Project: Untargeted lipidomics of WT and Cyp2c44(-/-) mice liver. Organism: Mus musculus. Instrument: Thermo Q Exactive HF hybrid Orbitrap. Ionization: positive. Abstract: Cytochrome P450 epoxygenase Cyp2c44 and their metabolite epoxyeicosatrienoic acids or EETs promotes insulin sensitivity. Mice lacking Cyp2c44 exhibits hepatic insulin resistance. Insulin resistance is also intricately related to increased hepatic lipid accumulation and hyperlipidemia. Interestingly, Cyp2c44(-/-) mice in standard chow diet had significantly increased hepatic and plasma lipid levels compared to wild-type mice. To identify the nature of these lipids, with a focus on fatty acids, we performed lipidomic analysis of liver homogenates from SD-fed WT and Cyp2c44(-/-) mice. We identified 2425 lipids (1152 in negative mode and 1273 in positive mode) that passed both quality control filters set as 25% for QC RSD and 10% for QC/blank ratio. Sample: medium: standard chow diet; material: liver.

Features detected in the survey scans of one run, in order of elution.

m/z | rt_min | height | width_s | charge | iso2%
748.793 | 9.48 | 6.2e6 | 3 | 1 | 17
786.662 | 9.48 | 5.6e6 | 6 | - | -
962.781 | 9.48 | 5.1e6 | 7 | 1 | -
864.766 | 9.48 | 5.0e6 | 5 | 1 | 27
748.646 | 9.48 | 5.0e6 | 5 | 1 | 14
964.795 | 9.48 | 4.6e6 | 7 | 1 | -
202.216 | 9.48 | 4.5e6 | 7 | - | -
908.790 | 9.48 | 3.8e6 | 6 | 1 | 17
934.807 | 9.48 | 3.6e6 | 7 | 1 | 20
810.664 | 9.48 | 3.4e6 | 7 | 1 | -
855.745 | 9.48 | 3.1e6 | 4 | 1 | -
824.679 | 9.48 | 2.1e6 | 4 | 1 | -
982.807 | 9.48 | 1.9e6 | 7 | 1 | -
764.526 | 9.48 | 1.9e6 | 7 | - | -
958.805 | 9.48 | 1.8e6 | 7 | 1 | -
1258.234 | 9.48 | 1.8e6 | 3 | 1 | 103
730.613 | 9.48 | 1.4e6 | 4 | 1 | -
999.806 | 9.48 | 1.2e6 | 5 | 1 | -
900.769 | 9.48 | 1.1e6 | 5 | 1 | -
644.635 | 9.48 | 1.1e6 | 3 | - | -
882.767 | 9.48 | 9.5e5 | 7 | - | -
702.640 | 9.48 | 9.3e5 | 4 | - | -
874.753 | 9.48 | 9.2e5 | 6 | 1 | -
897.756 | 9.48 | 9.1e5 | 9 | - | -
760.646 | 9.50 | 8.0e6 | 4 | 1 | -
798.663 | 9.50 | 6.5e6 | 4 | 1 | 26
828.652 | 9.50 | 6.1e6 | 3 | 1 | -
694.635 | 9.50 | 6.0e6 | 5 | 1 | -
696.617 | 9.50 | 4.6e6 | 4 | 1 | 25
626.637 | 9.50 | 3.3e6 | 3 | - | -
557.456 | 9.50 | 2.5e6 | 7 | 1 | -
283.206 | 9.50 | 2.3e6 | 7 | 1 | -
902.726 | 9.50 | 2.3e6 | 3 | 1 | -
573.451 | 9.50 | 2.0e6 | 6 | 1 | -
850.693 | 9.50 | 1.3e6 | 4 | 1 | -
876.710 | 9.50 | 9.1e5 | 6 | 1 | -
671.576 | 9.50 | 8.9e5 | 3 | 1 | -
1440.988 | 9.51 | 8.0e6 | 3 | 1 | -
497.471 | 9.51 | 6.4e6 | 3 | 1 | -
720.651 | 9.51 | 2.2e6 | 3 | 1 | -
1043.786 | 9.51 | 1.8e6 | 5 | - | -
642.604 | 9.52 | 7.8e6 | 3 | 1 | -
843.733 | 9.52 | 6.5e6 | 4 | 1 | 18
1016.771 | 9.52 | 5.4e6 | 4 | 1 | -
1449.976 | 9.52 | 4.2e6 | 4 | 1 | -
678.640 | 9.52 | 3.6e6 | 3 | 1 | -
369.351 | 9.52 | 3.4e6 | 10 | - | -
626.609 | 9.52 | 2.3e6 | 4 | 1 | -
607.566 | 9.52 | 1.9e6 | 3 | - | -
367.336 | 9.54 | 1.8e6 | 7 | 1 | -
609.582 | 9.54 | 1.0e6 | 3 | - | -
268.128 | 9.55 | 6.6e6 | 4 | - | -
227.179 | 9.55 | 5.3e6 | 5 | - | -
793.688 | 9.55 | 3.3e6 | 4 | 1 | -
214.172 | 9.55 | 2.5e6 | 4 | - | -
241.194 | 9.55 | 1.2e6 | 5 | - | -
200.151 | 9.55 | 1.1e6 | 4 | - | -
635.598 | 9.55 | 9.5e5 | 4 | - | -
682.614 | 9.55 | 8.7e5 | 4 | - | -
203.166 | 9.57 | 4.6e6 | 4 | - | -
300.990 | 9.57 | 3.5e6 | 4 | - | -
203.417 | 9.57 | 2.9e6 | 4 | - | -
203.411 | 9.57 | 2.8e6 | 4 | - | -
652.624 | 9.57 | 2.5e6 | 4 | 1 | -
268.137 | 9.57 | 2.4e6 | 5 | - | -
710.631 | 9.57 | 2.2e6 | 5 | 1 | -
467.315 | 9.57 | 1.9e6 | 4 | - | -
842.668 | 9.57 | 1.9e6 | 4 | - | -
806.690 | 9.57 | 1.8e6 | 4 | - | -
855.688 | 9.57 | 1.8e6 | 4 | 1 | -
535.378 | 9.57 | 1.7e6 | 4 | - | -
603.441 | 9.57 | 1.5e6 | 4 | - | -
645.488 | 9.57 | 1.4e6 | 4 | - | -
399.253 | 9.57 | 1.3e6 | 4 | - | -
676.661 | 9.57 | 9.9e5 | 4 | - | -
671.504 | 9.57 | 9.2e5 | 4 | - | -
1446.267 | 9.58 | 7.3e6 | 4 | - | -
1493.019 | 9.58 | 5.3e6 | 6 | 1 | -
862.752 | 9.58 | 5.0e6 | 5 | 1 | -
774.662 | 9.58 | 4.8e6 | 5 | 1 | -
295.227 | 9.58 | 3.7e6 | 4 | - | -
638.645 | 9.58 | 2.2e6 | 4 | - | -
871.741 | 9.58 | 1.8e6 | 8 | 1 | -
832.705 | 9.58 | 1.7e6 | 5 | 1 | -
860.881 | 9.58 | 1.6e6 | 4 | 1 | -
370.355 | 9.58 | 1.0e6 | 11 | - | -
663.572 | 9.60 | 8.3e6 | 4 | 1 | -
1018.786 | 9.60 | 4.5e6 | 5 | 1 | -
910.751 | 9.60 | 3.4e6 | 5 | 1 | -
918.811 | 9.60 | 3.2e6 | 5 | 1 | -
980.769 | 9.60 | 2.6e6 | 7 | 1 | -
1203.334 | 9.60 | 2.1e6 | 3 | 1 | -
884.737 | 9.60 | 1.4e6 | 8 | 1 | -
858.724 | 9.60 | 1.2e6 | 4 | - | -
820.850 | 9.60 | 1.2e6 | 3 | 1 | -
844.675 | 9.60 | 1.1e6 | 5 | - | -
866.778 | 9.60 | 1.1e6 | 6 | 1 | -
1519.028 | 9.60 | 1.1e6 | 4 | 1 | -
918.923 | 9.60 | 1.1e6 | 5 | 1 | -
894.804 | 9.60 | 9.7e5 | 8 | - | -
750.662 | 9.61 | 6.9e6 | 5 | 1 | -
1576.365 | 9.61 | 2.3e6 | 3 | - | -
383.331 | 9.61 | 2.0e6 | 4 | - | -
967.815 | 9.61 | 1.2e6 | 10 | - | -
724.646 | 9.63 | 5.0e6 | 5 | 1 | -
1451.990 | 9.63 | 4.3e6 | 5 | 1 | 46
1443.003 | 9.63 | 4.0e6 | 5 | 1 | -
874.726 | 9.63 | 3.4e6 | 4 | - | -
776.678 | 9.63 | 3.1e6 | 7 | 1 | -
826.697 | 9.63 | 2.0e6 | 8 | 1 | -
851.693 | 9.63 | 1.7e6 | 5 | - | -
1044.800 | 9.63 | 1.4e6 | 4 | 1 | -
928.741 | 9.63 | 1.4e6 | 4 | 1 | -
878.725 | 9.64 | 7.8e6 | 5 | 1 | -
601.519 | 9.64 | 5.6e6 | 6 | 1 | -
904.741 | 9.64 | 4.1e6 | 6 | 1 | -
790.839 | 9.64 | 2.7e6 | 5 | 1 | 22
627.536 | 9.64 | 1.7e6 | 7 | 1 | -
654.668 | 9.64 | 1.7e6 | 4 | - | -
1478.005 | 9.64 | 1.2e6 | 5 | 1 | -
954.755 | 9.66 | 5.2e6 | 4 | 1 | -
930.754 | 9.66 | 3.4e6 | 9 | 1 | -
203.179 | 9.66 | 3.2e6 | 5 | - | -
680.656 | 9.66 | 2.3e6 | 5 | - | -
646.651 | 9.66 | 1.6e6 | 5 | 1 | -
1020.801 | 9.68 | 7.9e6 | 4 | 1 | -
610.614 | 9.68 | 5.8e6 | 5 | 1 | -
828.710 | 9.68 | 4.6e6 | 9 | 1 | -
539.445 | 9.68 | 4.2e6 | 19 | 1 | -
852.709 | 9.68 | 2.9e6 | 9 | 1 | -
696.650 | 9.68 | 1.5e6 | 5 | - | -
920.820 | 9.68 | 1.4e6 | 7 | 1 | -
722.666 | 9.68 | 1.2e6 | 6 | 1 | -
1521.047 | 9.68 | 1.2e6 | 4 | - | -
738.661 | 9.69 | 9.1e6 | 5 | 1 | 17
764.524 | 9.69 | 5.2e6 | 5 | 1 | -
942.805 | 9.69 | 3.3e6 | 6 | 1 | -
834.719 | 9.69 | 3.3e6 | 5 | 1 | -
654.640 | 9.69 | 2.7e6 | 6 | 1 | -
497.471 | 9.69 | 2.5e6 | 5 | - | -
808.702 | 9.69 | 2.5e6 | 4 | - | -
941.799 | 9.69 | 2.3e6 | 12 | - | -
229.684 | 9.69 | 2.2e6 | 7 | - | -
229.692 | 9.69 | 1.7e6 | 7 | - | -
790.538 | 9.69 | 1.7e6 | 4 | 1 | -
888.913 | 9.69 | 1.6e6 | 6 | 1 | 29
229.935 | 9.69 | 1.5e6 | 7 | - | -
229.943 | 9.69 | 1.1e6 | 7 | - | -
525.502 | 9.69 | 1.1e6 | 5 | - | -
1046.816 | 9.69 | 1.1e6 | 4 | - | -
445.367 | 9.69 | 9.2e5 | 17 | - | -
864.767 | 9.71 | 5.1e6 | 6 | 1 | 29
236.188 | 9.71 | 4.3e6 | 5 | - | -
802.693 | 9.71 | 4.1e6 | 9 | 1 | -
860.738 | 9.71 | 4.1e6 | 5 | 1 | -
429.372 | 9.71 | 3.6e6 | 23 | - | -
236.196 | 9.71 | 3.0e6 | 5 | - | -
236.439 | 9.71 | 2.8e6 | 5 | - | -
902.932 | 9.71 | 2.4e6 | 4 | 1 | -
937.620 | 9.71 | 2.1e6 | 4 | - | -
236.447 | 9.71 | 2.0e6 | 5 | - | -
636.665 | 9.71 | 1.7e6 | 4 | - | -
938.610 | 9.71 | 1.5e6 | 4 | - | -
793.700 | 9.71 | 1.4e6 | 5 | - | -
961.972 | 9.71 | 1.2e6 | 6 | - | -
798.677 | 9.71 | 1.2e6 | 4 | - | -
960.973 | 9.71 | 1.2e6 | 7 | - | -
637.668 | 9.71 | 1.1e6 | 4 | - | -
223.181 | 9.71 | 9.6e5 | 7 | - | -
1004.992 | 9.71 | 8.9e5 | 6 | - | -
912.768 | 9.72 | 6.9e6 | 6 | 1 | -
956.769 | 9.72 | 4.6e6 | 8 | 1 | -
242.188 | 9.72 | 1.8e6 | 8 | - | -
201.163 | 9.72 | 1.7e6 | 5 | - | -
242.439 | 9.72 | 1.2e6 | 7 | - | -
242.196 | 9.72 | 1.2e6 | 7 | - | -
270.324 | 9.72 | 1.1e6 | 7 | - | -
227.179 | 9.72 | 9.6e5 | 6 | - | -
924.769 | 9.72 | 9.6e5 | 4 | - | -
242.447 | 9.72 | 8.7e5 | 7 | - | -
886.752 | 9.74 | 9.4e6 | 6 | 1 | -
553.496 | 9.74 | 2.9e6 | 4 | - | -
213.163 | 9.74 | 2.7e6 | 5 | - | -
678.677 | 9.74 | 1.8e6 | 7 | - | -
1523.064 | 9.74 | 1.2e6 | 6 | - | -
778.693 | 9.75 | 7.6e6 | 5 | 1 | -
854.725 | 9.75 | 5.8e6 | 11 | 1 | -
1445.018 | 9.75 | 3.9e6 | 5 | 1 | -
285.221 | 9.77 | 8.7e6 | 6 | 1 | -
267.211 | 9.77 | 5.6e6 | 16 | 1 | -
1022.816 | 9.77 | 5.6e6 | 7 | 1 | -
832.886 | 9.77 | 4.8e6 | 5 | 1 | 20
958.783 | 9.77 | 2.8e6 | 9 | 1 | -
752.676 | 9.77 | 2.4e6 | 5 | 1 | -
982.782 | 9.77 | 2.2e6 | 7 | 1 | -
551.482 | 9.77 | 1.4e6 | 17 | - | -
217.181 | 9.77 | 1.3e6 | 8 | - | -
567.477 | 9.77 | 1.1e6 | 13 | - | -
813.841 | 9.77 | 9.3e5 | 4 | - | -
552.486 | 9.77 | 9.2e5 | 10 | - | -
257.226 | 9.77 | 8.9e5 | 4 | - | -
804.710 | 9.78 | 7.6e6 | 7 | 1 | -
918.810 | 9.78 | 5.6e6 | 5 | 1 | -
203.179 | 9.78 | 4.4e6 | 4 | - | -
543.467 | 9.78 | 2.7e6 | 14 | - | -
682.613 | 9.78 | 2.7e6 | 3 | 1 | -
678.640 | 9.78 | 2.5e6 | 4 | - | -
930.961 | 9.78 | 2.0e6 | 5 | - | -
242.692 | 9.78 | 1.4e6 | 4 | - | -
430.376 | 9.78 | 1.2e6 | 16 | - | -
895.241 | 9.78 | 1.0e6 | 5 | - | -
242.700 | 9.78 | 9.2e5 | 4 | - | -
1426.387 | 9.80 | 3.2e6 | 4 | - | -
223.685 | 9.80 | 2.7e6 | 9 | - | -
866.778 | 9.80 | 2.4e6 | 3 | 1 | -
792.553 | 9.80 | 2.3e6 | 5 | 1 | -
569.493 | 9.80 | 2.2e6 | 19 | 1 | -
223.692 | 9.80 | 2.0e6 | 8 | - | -
303.232 | 9.80 | 1.9e6 | 11 | - | -
223.935 | 9.80 | 1.8e6 | 9 | - | -
1311.064 | 9.80 | 1.7e6 | 10 | 1 | -
223.942 | 9.80 | 1.4e6 | 7 | - | -
766.694 | 9.82 | 8.7e6 | 5 | 1 | 13
862.754 | 9.82 | 3.7e6 | 5 | 1 | -
300.990 | 9.82 | 2.2e6 | 8 | - | -
944.974 | 9.82 | 2.0e6 | 4 | 1 | -
752.634 | 9.83 | 4.4e6 | 4 | 1 | -
236.692 | 9.83 | 3.2e6 | 6 | - | -
913.898 | 9.83 | 2.7e6 | 4 | - | -
927.724 | 9.83 | 2.7e6 | 6 | - | -
236.699 | 9.83 | 2.2e6 | 6 | - | -
947.676 | 9.83 | 2.1e6 | 4 | - | -
236.943 | 9.83 | 2.1e6 | 6 | - | -
928.741 | 9.83 | 1.9e6 | 3 | - | -
914.890 | 9.83 | 1.7e6 | 4 | - | -
947.902 | 9.83 | 1.6e6 | 4 | - | -
236.950 | 9.83 | 1.5e6 | 6 | - | -
211.181 | 9.83 | 1.0e6 | 5 | - | -
877.148 | 9.83 | 9.3e5 | 5 | - | -
230.188 | 9.85 | 8.1e6 | 5 | - | -
230.196 | 9.85 | 5.8e6 | 5 | - | -
230.439 | 9.85 | 5.4e6 | 5 | - | -
230.446 | 9.85 | 3.7e6 | 5 | - | -
638.644 | 9.85 | 3.0e6 | 5 | 1 | -
920.256 | 9.85 | 2.4e6 | 8 | 1 | -
913.841 | 9.85 | 2.1e6 | 4 | - | -
1447.025 | 9.85 | 2.0e6 | 11 | 1 | -
928.797 | 9.85 | 1.4e6 | 3 | - | -
888.768 | 9.87 | 4.7e6 | 7 | 1 | -
1024.834 | 9.87 | 3.5e6 | 5 | 1 | -
821.733 | 9.87 | 3.0e6 | 5 | - | -
217.685 | 9.87 | 2.8e6 | 8 | - | -
768.554 | 9.87 | 2.4e6 | 5 | 1 | -
217.691 | 9.87 | 2.2e6 | 8 | - | -
217.936 | 9.87 | 1.9e6 | 7 | - | -
217.942 | 9.87 | 1.3e6 | 7 | - | -
870.276 | 9.87 | 9.1e5 | 6 | - | -
230.692 | 9.88 | 5.0e6 | 5 | - | -
922.676 | 9.88 | 4.5e6 | 10 | - | -
922.699 | 9.88 | 3.7e6 | 5 | - | -
960.799 | 9.88 | 3.6e6 | 5 | 1 | -
230.699 | 9.88 | 3.1e6 | 6 | - | -
874.935 | 9.88 | 2.8e6 | 5 | - | -
780.705 | 9.88 | 2.0e6 | 5 | 1 | -
923.272 | 9.88 | 1.6e6 | 3 | - | -
929.818 | 9.88 | 1.6e6 | 8 | - | -
1319.070 | 9.88 | 1.4e6 | 10 | 1 | -
915.833 | 9.88 | 1.4e6 | 6 | - | -
890.110 | 9.88 | 1.2e6 | 6 | - | -
973.001 | 9.88 | 1.2e6 | 4 | 1 | -
922.957 | 9.88 | 1.2e6 | 5 | - | -
744.555 | 9.88 | 1.1e6 | 10 | - | -
224.188 | 9.90 | 6.2e6 | 4 | - | -
224.196 | 9.90 | 4.5e6 | 4 | - | -
224.439 | 9.90 | 4.1e6 | 5 | - | -
230.943 | 9.90 | 2.9e6 | 10 | - | -
224.446 | 9.90 | 2.8e6 | 5 | - | -
922.872 | 9.90 | 2.7e6 | 6 | - | -
896.280 | 9.90 | 2.0e6 | 5 | - | -
230.950 | 9.90 | 1.9e6 | 5 | - | -
903.452 | 9.90 | 1.6e6 | 4 | - | -
903.508 | 9.90 | 1.1e6 | 6 | - | -
915.889 | 9.90 | 1.1e6 | 6 | - | -
779.694 | 9.92 | 2.2e6 | 6 | - | -
898.291 | 9.92 | 2.2e6 | 4 | - | -
890.163 | 9.92 | 2.1e6 | 6 | - | -
1313.081 | 9.92 | 2.0e6 | 5 | 1 | -
1343.073 | 9.92 | 1.5e6 | 10 | - | -
1369.086 | 9.92 | 9.8e5 | 10 | 1 | -
224.692 | 9.93 | 5.2e6 | 9 | - | -
224.699 | 9.93 | 3.7e6 | 9 | - | -
224.943 | 9.93 | 3.1e6 | 9 | - | -
224.950 | 9.93 | 2.0e6 | 9 | - | -
905.492 | 9.93 | 1.6e6 | 4 | - | -
932.847 | 9.93 | 9.5e5 | 6 | 1 | -
866.424 | 9.95 | 2.3e6 | 6 | - | -
211.685 | 9.95 | 1.5e6 | 6 | - | -
211.691 | 9.95 | 1.1e6 | 6 | - | -
211.936 | 9.95 | 9.9e5 | 6 | - | -
218.189 | 9.96 | 8.0e6 | 6 | - | -
218.195 | 9.96 | 5.6e6 | 6 | - | -
218.439 | 9.96 | 4.7e6 | 6 | - | -
218.446 | 9.96 | 3.3e6 | 6 | - | -
855.748 | 9.96 | 1.8e6 | 5 | - | -
300.996 | 9.96 | 1.2e6 | 6 | - | -
1077.931 | 9.96 | 1.0e6 | 6 | 1 | -
1051.915 | 9.98 | 3.4e6 | 4 | 1 | -
823.749 | 9.98 | 2.7e6 | 6 | - | -
768.709 | 9.98 | 1.7e6 | 4 | - | -
237.195 | 9.98 | 1.0e6 | 13 | - | -
1025.898 | 9.99 | 7.3e6 | 4 | 1 | 23
207.174 | 9.99 | 5.5e6 | 4 | - | -
1000.831 | 9.99 | 4.9e6 | 4 | 1 | -
1066.880 | 9.99 | 2.4e6 | 4 | 1 | -
235.206 | 9.99 | 2.0e6 | 4 | - | -
1026.848 | 9.99 | 1.6e6 | 4 | - | -
1344.076 | 9.99 | 1.3e6 | 11 | - | -
237.700 | 9.99 | 1.1e6 | 5 | - | -
808.741 | 10.01 | 7.2e6 | 4 | - | -
962.816 | 10.01 | 5.0e6 | 4 | 1 | -
1295.071 | 10.01 | 4.4e6 | 5 | 1 | -
231.196 | 10.01 | 3.9e6 | 5 | - | -
1321.088 | 10.01 | 2.7e6 | 5 | 1 | -
231.203 | 10.01 | 2.6e6 | 4 | - | -
231.447 | 10.01 | 2.5e6 | 4 | - | -
1345.083 | 10.01 | 1.8e6 | 10 | 1 | -
231.454 | 10.01 | 1.7e6 | 4 | - | -
979.842 | 10.01 | 1.4e6 | 4 | - | -
1015.050 | 10.01 | 1.0e6 | 4 | - | -
300.986 | 10.03 | 1.7e6 | 11 | - | -
900.278 | 10.03 | 1.1e6 | 8 | - | -
225.196 | 10.05 | 5.0e6 | 5 | - | -
225.203 | 10.05 | 3.3e6 | 5 | - | -
225.447 | 10.05 | 3.2e6 | 6 | - | -
901.700 | 10.05 | 2.6e6 | 4 | - | -
874.335 | 10.05 | 2.1e6 | 5 | - | -
225.454 | 10.05 | 2.1e6 | 6 | - | -
902.303 | 10.05 | 1.1e6 | 4 | - | -
218.693 | 10.06 | 9.2e6 | 6 | - | -
218.699 | 10.06 | 6.3e6 | 6 | - | -
218.943 | 10.06 | 5.8e6 | 6 | - | -
218.950 | 10.06 | 4.0e6 | 6 | - | -
875.265 | 10.06 | 3.2e6 | 5 | 1 | -
601.518 | 10.06 | 3.1e6 | 6 | 1 | -
800.749 | 10.06 | 2.9e6 | 8 | 1 | -
1079.942 | 10.06 | 2.5e6 | 6 | - | -
774.732 | 10.06 | 1.5e6 | 6 | - | -
828.786 | 10.08 | 9.9e5 | 12 | - | -
212.189 | 10.10 | 3.5e6 | 5 | - | -
575.503 | 10.10 | 3.5e6 | 6 | 1 | -
881.229 | 10.10 | 3.2e6 | 6 | - | -
212.195 | 10.10 | 2.7e6 | 5 | - | -
212.439 | 10.10 | 2.1e6 | 5 | - | -
300.990 | 10.10 | 1.9e6 | 9 | - | -
874.287 | 10.10 | 1.8e6 | 5 | - | -
212.446 | 10.10 | 1.6e6 | 5 | - | -
1573.379 | 10.10 | 1.0e6 | 3 | - | -
796.741 | 10.11 | 8.3e6 | 5 | 1 | -
886.860 | 10.11 | 4.0e6 | 5 | 1 | -
1297.085 | 10.11 | 3.7e6 | 4 | 1 | 43
1323.099 | 10.11 | 1.9e6 | 5 | 1 | -
959.025 | 10.11 | 1.4e6 | 5 | 1 | -
912.876 | 10.11 | 1.3e6 | 4 | - | -
207.174 | 10.11 | 1.2e6 | 5 | - | -
940.829 | 10.13 | 4.9e6 | 5 | 1 | -
939.823 | 10.13 | 4.8e6 | 5 | - | -
810.755 | 10.13 | 4.4e6 | 3 | 1 | -
860.846 | 10.13 | 4.2e6 | 4 | 1 | -
964.831 | 10.13 | 3.8e6 | 4 | 1 | -
908.809 | 10.13 | 3.6e6 | 4 | - | -
1004.867 | 10.13 | 2.8e6 | 5 | 1 | -
858.794 | 10.13 | 2.8e6 | 3 | - | -
1067.942 | 10.13 | 2.1e6 | 4 | 1 | -
882.793 | 10.13 | 2.1e6 | 4 | - | -
231.700 | 10.13 | 2.1e6 | 4 | 2 | -
549.466 | 10.13 | 1.8e6 | 4 | - | -
231.707 | 10.13 | 1.4e6 | 4 | - | -
231.951 | 10.13 | 1.4e6 | 4 | 2 | -
231.958 | 10.13 | 9.3e5 | 4 | 2 | -
603.534 | 10.16 | 5.9e6 | 6 | 1 | -
225.700 | 10.16 | 5.2e6 | 5 | - | -
225.707 | 10.16 | 3.3e6 | 5 | - | -
225.951 | 10.16 | 3.3e6 | 5 | - | -
225.958 | 10.16 | 2.2e6 | 5 | - | -
761.739 | 10.16 | 1.8e6 | 4 | - | -
902.325 | 10.16 | 1.7e6 | 5 | - | -
1576.404 | 10.16 | 9.0e5 | 4 | - | -
219.197 | 10.18 | 9.1e6 | 6 | - | -
577.518 | 10.18 | 6.9e6 | 6 | 1 | -
219.203 | 10.18 | 6.4e6 | 6 | - | -
219.447 | 10.18 | 5.3e6 | 5 | - | -
219.454 | 10.18 | 3.9e6 | 5 | - | -
876.331 | 10.18 | 3.0e6 | 4 | 3 | -
802.767 | 10.18 | 1.6e6 | 6 | - | -
878.305 | 10.18 | 1.2e6 | 4 | - | -
1081.965 | 10.20 | 3.8e6 | 6 | 1 | -
212.693 | 10.20 | 3.4e6 | 5 | 2 | -
752.752 | 10.20 | 3.2e6 | 6 | 1 | -
1549.381 | 10.20 | 2.8e6 | 4 | 1 | 66
212.699 | 10.20 | 2.6e6 | 5 | - | -
